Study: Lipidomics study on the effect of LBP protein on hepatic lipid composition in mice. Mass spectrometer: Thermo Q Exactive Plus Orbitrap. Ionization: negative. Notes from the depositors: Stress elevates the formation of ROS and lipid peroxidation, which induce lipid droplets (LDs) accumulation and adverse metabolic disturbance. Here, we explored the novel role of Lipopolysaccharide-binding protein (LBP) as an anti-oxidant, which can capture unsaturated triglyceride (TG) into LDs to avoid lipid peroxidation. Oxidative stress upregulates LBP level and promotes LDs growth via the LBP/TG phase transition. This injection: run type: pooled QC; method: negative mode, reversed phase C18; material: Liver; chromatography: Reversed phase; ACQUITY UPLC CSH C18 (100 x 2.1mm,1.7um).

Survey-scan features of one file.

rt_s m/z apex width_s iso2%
51 201.8585 1.3e6 23 -
51 259.9006 4.4e5 23 -
51 202.8568 3.5e5 23 -
51 300.7840 3.1e5 19 -
51 256.9061 2.1e5 22 -
51 358.8259 1.4e5 19 -
52 234.8196 5.7e5 5 -
52 443.8232 4.1e5 4 -
52 225.7980 2.4e5 8 -
52 236.8168 2.2e5 5 -
52 219.8323 1.8e5 21 -
52 277.8746 1.5e5 21 -
52 227.7952 1.4e5 5 -
52 235.8197 1.4e5 5 -
52 329.8456 1.2e5 4 -
53 319.8169 9.3e5 9 -
53 321.8138 8.1e5 8 -
53 257.8190 4.2e5 5 -
53 255.8219 3.9e5 5 -
53 323.8109 2.8e5 11 -
55 209.8333 7.5e5 5 -
55 594.2414 1.7e5 5 -
55 215.8679 1.7e5 5 -
56 200.8049 5.8e5 5 -
56 300.0375 5.4e5 6 -
56 273.8270 4.0e5 4 -
56 275.8240 3.7e5 4 -
56 221.8884 2.8e5 5 -
56 219.8913 2.2e5 5 -
56 217.8651 1.1e5 5 -
57 231.9313 7.7e5 6 -
57 321.0437 7.4e5 7 -
57 408.0829 6.8e5 5 -
57 530.2794 6.6e5 9 -
57 303.0498 5.6e5 8 -
57 510.2528 4.9e5 5 -
57 637.2842 4.3e5 6 -
57 427.1796 4.2e5 8 -
57 327.0235 4.1e5 13 -
57 500.2681 3.3e5 5 -
57 539.1382 2.1e5 6 -
57 361.0923 1.6e5 6 -
57 528.2646 1.2e5 5 -
59 306.0576 1.5e6 6 -
59 249.0219 1.3e6 8 -
59 323.0883 1.2e6 9 -
59 496.2738 8.9e5 8 -
59 341.1088 8.9e5 9 -
59 517.2826 8.0e5 9 -
59 572.2436 7.1e5 6 34
59 392.0882 6.0e5 6 -
59 484.2741 5.1e5 9 -
59 237.0910 4.5e5 8 -
59 418.0004 4.4e5 6 -
59 1029.5772 4.4e5 5 -
59 286.0600 4.1e5 8 -
59 549.1672 3.9e5 9 -
59 251.9514 3.8e5 6 -
59 429.2129 3.7e5 16 -
59 228.9931 3.4e5 5 -
59 667.3221 3.3e5 8 -
59 451.1211 2.8e5 4 -
59 401.0505 2.8e5 4 -
59 659.2655 2.2e5 6 -
59 328.9622 2.0e5 6 -
59 208.0645 2.0e5 8 -
59 223.0753 1.9e5 5 -
59 354.1383 1.9e5 6 -
59 292.1401 1.9e5 12 -
59 352.1224 1.6e5 8 -
59 370.9731 1.3e5 8 -
59 431.2114 1.3e5 9 -
60 226.9960 1.3e6 5 -
60 406.9633 1.1e6 5 -
60 661.2816 9.7e5 6 -
60 404.9662 9.5e5 6 -
60 271.0401 7.2e5 5 -
60 311.0496 6.7e5 9 -
60 262.1293 5.3e5 9 -
60 208.9849 4.9e5 5 -
60 677.2557 4.9e5 6 -
60 272.9997 4.5e5 8 -
60 276.0407 4.0e5 5 -
60 229.1076 3.9e5 5 -
60 334.0814 3.8e5 8 -
60 275.0539 3.8e5 6 -
60 580.2568 3.4e5 9 -
60 248.1138 3.4e5 9 -
60 429.1261 3.3e5 9 -
60 272.0542 3.2e5 5 -
60 453.2123 2.8e5 6 -
60 221.0662 2.6e5 9 -
60 244.0589 2.5e5 8 -
60 242.0793 2.5e5 6 -
60 415.2315 2.4e5 9 -
60 531.2987 2.4e5 16 -
60 220.0644 2.2e5 6 -
60 242.0668 2.2e5 8 -
60 301.2227 2.1e5 13 -
60 588.1913 2.1e5 5 -
60 293.0775 2.0e5 9 -
60 224.0560 2.0e5 9 -
60 253.0926 2.0e5 10 -
60 277.0591 1.7e5 6 -
60 380.0649 1.7e5 6 -
60 623.3048 1.5e5 10 -
60 317.1419 1.5e5 5 -
61 286.9778 1.4e6 9 -
61 304.0707 1.3e6 5 -
61 440.1626 1.1e6 5 -
61 347.0592 1.0e6 5 -
61 345.0970 1.0e6 6 -
61 298.0226 6.8e5 5 -
61 366.1088 6.7e5 6 -
61 506.2749 6.6e5 6 -
61 335.0608 5.0e5 7 -
61 552.1632 4.9e5 4 -
61 610.2688 4.6e5 6 -
61 334.0751 4.0e5 5 -
61 209.0662 4.0e5 9 -
61 282.0842 3.8e5 9 -
61 455.1019 3.6e5 7 -
61 202.1079 3.5e5 9 -
61 259.9820 3.3e5 6 -
61 674.3654 3.3e5 7 -
61 650.2603 2.9e5 5 -
61 342.9574 2.7e5 6 -
61 588.2181 2.7e5 6 -
61 598.1540 2.6e5 5 -
61 360.0583 2.6e5 6 -
61 322.1144 2.5e5 7 -
61 411.1066 2.5e5 10 -
61 203.0182 2.3e5 7 -
61 236.0924 1.6e5 7 -
61 414.2217 1.5e5 14 -
62 231.1234 1.2e6 9 -
62 299.0982 8.7e5 7 -
62 225.0612 5.4e5 10 -
62 566.2772 5.2e5 7 -
62 220.0822 5.0e5 9 -
62 253.0504 4.7e5 7 -
62 337.0948 4.0e5 9 -
62 207.9682 3.8e5 9 -
62 278.0929 3.4e5 5 -
62 288.0758 3.3e5 7 -
62 338.1443 2.7e5 5 -
62 302.1005 2.6e5 13 -
62 351.0347 2.5e5 9 -
62 323.1246 2.3e5 10 -
62 323.0984 2.0e5 9 -
62 248.9604 2.0e5 5 -
62 283.1549 1.7e5 9 -
62 427.9048 1.7e5 7 -
64 310.1142 1.5e6 7 -
64 298.1152 1.3e6 9 -
64 344.1349 1.2e6 5 -
64 450.1916 1.2e6 7 -
64 620.2977 8.1e5 8 -
64 438.1704 6.9e5 9 -
64 369.2281 5.8e5 12 25
64 684.3942 5.5e5 8 -
64 266.0881 4.9e5 7 -
64 277.1225 4.8e5 10 -
64 374.1752 4.8e5 7 -
64 283.0607 4.4e5 8 -
64 300.1020 4.4e5 12 -
64 417.2355 3.7e5 8 -
64 283.1031 3.6e5 8 -
64 232.0587 3.6e5 7 -
64 666.2345 3.5e5 8 -
64 265.1445 3.4e5 7 -
64 255.0661 3.4e5 7 -
64 264.0277 3.3e5 12 -
64 201.1127 3.0e5 13 -
64 248.0537 3.0e5 7 -
64 528.2026 2.5e5 8 -
64 407.2068 2.4e5 8 -
64 219.0134 2.3e5 9 -
64 312.0948 2.1e5 10 -
64 343.1397 2.1e5 7 -
64 596.2309 1.9e5 12 -
64 473.2980 1.9e5 7 -
64 294.0843 1.9e5 8 -
64 271.0699 1.8e5 8 -
64 214.0482 1.7e5 9 -
64 332.1286 1.6e5 5 -
64 437.2175 1.6e5 11 -
64 431.2293 1.4e5 7 -
64 447.2447 1.1e5 5 -
64 222.0980 9.1e4 5 -
65 257.0821 6.4e5 7 -
65 413.2181 5.9e5 14 -
65 362.2085 4.6e5 9 -
65 450.2242 4.1e5 8 -
65 408.2137 3.8e5 9 -
65 552.2143 3.8e5 7 -
65 216.0306 3.2e5 8 -
65 201.0375 2.8e5 15 -
65 301.1079 2.8e5 9 -
65 361.2021 2.5e5 8 -
65 545.2759 2.4e5 7 -
65 335.1105 2.3e5 7 -
65 404.2191 2.2e5 9 -
65 280.9081 2.2e5 11 -
65 287.0439 2.1e5 9 -
65 230.0642 2.1e5 19 -
65 598.2202 2.0e5 8 -
65 317.1537 2.0e5 9 -
65 225.1129 1.9e5 17 -
65 445.2080 1.6e5 9 -
65 206.1029 1.4e5 13 -
65 549.3081 1.4e5 8 -
65 652.2999 1.4e5 8 -
65 285.0766 1.3e5 5 -
65 377.1967 1.3e5 11 -
65 306.0876 1.0e5 7 -
65 443.8791 9.5e4 9 -
65 248.0787 9.1e4 8 -
65 207.1021 9.1e4 20 -
65 374.2656 8.5e4 8 -
66 391.2126 1.1e6 11 -
66 267.0661 9.7e5 8 -
66 277.0735 8.6e5 32 -
66 242.1759 6.4e5 8 -
66 393.2286 3.3e5 11 -
66 367.2123 2.6e5 15 -
66 327.2176 2.5e5 20 -
66 427.1970 2.4e5 19 -
66 263.0972 2.3e5 11 -
66 260.0572 2.2e5 9 -
66 264.9343 2.1e5 8 -
66 547.2916 1.9e5 7 -
66 348.8957 1.9e5 8 -
66 389.1966 1.8e5 9 -
66 313.1194 1.8e5 7 -
66 364.8694 1.7e5 12 -
66 631.3467 1.5e5 8 -
66 232.0434 1.5e5 9 -
66 247.0627 1.5e5 11 -
66 523.2832 1.4e5 5 -
66 432.8573 1.3e5 8 -
66 543.2561 1.1e5 5 -
66 251.9947 1.1e5 11 -
66 228.1601 9.3e4 16 -
66 527.3225 8.8e4 19 -
68 475.2676 8.8e5 11 -
68 577.3387 7.2e5 9 -
68 267.1601 3.3e5 16 -
68 679.3698 3.0e5 12 -
68 473.2528 2.2e5 8 -
68 313.2020 2.1e5 8 -
68 426.1454 2.1e5 9 -
68 559.2299 2.0e5 9 -
68 487.3065 1.9e5 13 -
68 435.2385 1.8e5 9 -
68 411.2024 1.8e5 12 -
68 227.1285 1.5e5 25 -
68 511.3274 1.4e5 9 -
68 513.3433 1.4e5 9 -
68 651.4120 1.1e5 8 -
68 413.1950 1.1e5 7 -
68 365.1969 1.1e5 11 -
68 325.2022 1.1e5 12 -
68 558.2846 9.8e4 11 -
68 505.1903 9.5e4 8 -
68 365.2333 9.1e4 9 -
68 347.1863 9.0e4 8 -
68 201.1352 8.0e4 19 -
68 461.2038 7.8e4 8 -
69 420.2505 7.8e5 9 -
69 489.2257 4.0e5 11 -
69 351.2177 4.0e5 16 -
69 458.2032 3.1e5 11 -
69 575.2040 2.3e5 11 -
69 253.0868 2.1e5 9 -
69 229.1442 1.6e5 16 -
69 281.1076 1.4e5 15 -
69 409.1867 1.2e5 7 -
69 241.1443 1.1e5 11 -
69 221.0814 1.0e5 12 -
69 502.2295 9.6e4 11 -
69 596.3228 9.4e4 11 -
69 643.1912 9.1e4 9 -
69 255.1026 8.1e4 8 -
70 393.2646 1.0e6 9 -
70 353.2333 7.8e5 15 -
70 374.2447 5.6e5 9 -
70 464.2765 2.8e5 11 -
70 331.1913 2.4e5 16 -
70 253.1444 1.7e5 13 -
70 471.3124 1.7e5 18 -
70 815.5681 1.5e5 11 -
70 681.3848 1.5e5 12 -
70 580.3265 1.3e5 22 -
70 223.1336 1.3e5 19 -
70 296.8821 1.1e5 12 -
70 439.2700 8.9e4 9 -
70 488.2383 8.8e4 13 -
70 373.2020 8.2e4 12 -
72 534.2276 1.1e6 11 9
72 236.0782 9.3e5 11 -
72 501.3230 8.1e5 12 -
72 377.2335 3.1e5 14 -
72 349.2020 2.7e5 16 -
72 255.1599 1.7e5 14 -
72 465.3218 1.3e5 15 -
72 572.1814 1.0e5 11 -
72 238.0739 9.4e4 8 -
72 475.1991 8.9e4 13 -
73 459.2030 3.4e5 12 -
73 304.0470 2.2e5 11 -
73 329.1757 1.2e5 12 -
73 395.2071 1.1e5 15 -
73 261.1495 1.1e5 13 -
73 217.0119 1.0e5 14 -
73 456.2954 9.8e4 11 -
73 295.0249 8.0e4 7 -
74 267.1138 1.0e6 11 -
74 395.2436 2.1e5 11 -
74 375.2176 1.5e5 16 -
74 503.2292 1.4e5 11 -
74 628.3263 1.2e5 15 -
74 473.3271 1.2e5 18 -
74 379.2491 9.9e4 13 -
74 243.1599 9.7e4 16 -
74 349.1091 8.6e4 8 -
76 239.1286 1.3e6 10 -
76 243.9678 1.1e6 24 -
76 335.2228 8.3e5 16 -
76 236.1051 7.9e5 10 -
76 431.1839 5.9e5 10 -
76 474.1979 5.7e5 11 -
76 297.1528 2.2e5 11 -
76 309.1721 2.0e5 20 -
76 588.1756 1.9e5 11 -
76 220.1464 1.7e5 10 -
76 497.3486 1.5e5 12 -
76 286.9630 1.4e5 15 -
76 377.1373 1.4e5 8 -
76 445.2960 1.3e5 12 -
76 475.2105 1.3e5 7 -
76 269.1758 1.2e5 23 -
76 307.1913 1.1e5 22 -
76 473.2036 1.1e5 11 -
76 281.1757 1.0e5 11 -
76 355.2491 9.7e4 12 -
76 495.3329 8.8e4 16 -
76 379.2117 8.8e4 7 -
76 317.1758 8.7e4 14 -
76 513.1220 8.6e4 12 -
76 604.3263 8.4e4 14 -
76 263.1652 8.2e4 16 -
76 477.3223 7.9e4 11 -
77 311.2227 1.5e6 12 -
77 221.1543 4.6e5 12 -
77 257.1756 4.4e5 11 -
77 408.2217 4.0e5 12 -
77 371.2438 3.8e5 11 -
77 359.2226 3.8e5 21 -
77 511.2144 3.5e5 12 -
77 397.2231 3.1e5 14 -
77 517.3173 1.9e5 19 -
77 356.9140 1.8e5 14 -
77 540.2734 1.7e5 20 -
77 361.1635 1.7e5 8 -
77 426.1922 1.7e5 11 -
77 601.2475 1.4e5 20 -
77 358.2058 1.2e5 12 -
77 396.9940 9.6e4 11 -
77 325.0782 9.4e4 11 -
77 568.1416 8.9e4 12 -
77 357.2070 8.9e4 16 -
77 303.1966 8.5e4 8 -
77 510.2177 8.2e4 12 -
77 372.1847 8.1e4 11 -
78 384.2214 5.1e5 14 -
78 309.2071 5.0e5 19 -
78 664.0655 1.8e5 12 -
78 397.1999 1.2e5 8 -
78 243.1964 1.1e5 14 -
78 445.1997 8.8e4 7 -
80 287.2227 2.5e5 21 -
80 213.1492 2.5e5 12 -
80 363.2442 1.0e5 10 -
81 703.2508 8.5e4 7 -
83 311.1686 1.0e6 12 6
83 279.1965 3.3e5 11 -
83 361.2263 1.5e5 10 -
83 429.2261 1.0e5 11 -
83 277.1810 8.5e4 12 -
83 1124.3759 8.1e4 16 -
84 434.2370 1.0e6 22 -
84 265.1233 7.7e5 10 -
84 610.3159 7.0e5 12 -
84 432.2211 4.4e5 11 -
84 555.2732 4.2e5 16 -
84 421.2262 2.5e5 12 -
84 278.0769 1.1e5 24 -
84 458.3122 9.6e4 7 -
84 235.9258 8.0e4 18 -
